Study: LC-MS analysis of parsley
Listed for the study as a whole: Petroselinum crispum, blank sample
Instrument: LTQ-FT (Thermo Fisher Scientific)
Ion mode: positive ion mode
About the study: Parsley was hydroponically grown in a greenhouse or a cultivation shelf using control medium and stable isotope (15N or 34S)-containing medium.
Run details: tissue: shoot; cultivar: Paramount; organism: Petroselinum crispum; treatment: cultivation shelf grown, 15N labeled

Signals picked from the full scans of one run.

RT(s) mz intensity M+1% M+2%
3398 502.6465 5.4e4 - -
3398 857.6871 5.2e4 - -
3398 1141.2426 4.1e4 - -
3400 586.1046 1.1e5 - -
3400 581.1270 8.1e4 - -
3400 1171.2010 6.5e4 60 -
3400 857.1888 6.0e4 86 -
3400 578.1190 4.8e4 46 -
3402 614.3485 9.1e4 - -
3402 612.0561 4.8e4 - -
3404 654.0910 1.3e5 35 14
3404 1193.4036 9.7e4 70 27
3404 691.1330 8.3e4 - -
3404 552.9230 4.6e4 - -
3405 721.1979 5.5e4 - -
3405 634.2675 5.0e4 - -
3407 614.3685 6.4e4 - -
3407 552.9325 5.7e4 - -
3407 502.6670 4.1e4 - -
3414 667.2905 6.6e4 36 -
3418 309.0969 7.0e4 21 -
3423 589.1549 5.7e4 32 9
3427 801.2240 4.0e4 41 -
3435 663.2589 6.0e4 39 -
3437 614.3592 3.5e4 - -
3446 857.2497 7.4e4 51 15
3446 652.1588 4.9e4 - -
3455 835.2657 9.2e4 38 11
3457 618.1895 3.4e4 - -
3463 617.1861 1.1e5 - -
3463 605.2536 3.4e4 49 -
3465 863.2605 5.5e4 49 14
3465 309.0965 4.4e4 - -
3473 665.2379 7.7e4 43 11
3477 305.1018 1.1e5 17 -
3477 473.1440 1.1e5 24 -
3478 962.3078 9.1e4 56 19
3482 691.1374 3.5e4 - -
3486 614.3691 3.6e4 - -
3489 801.2240 3.7e4 56 -
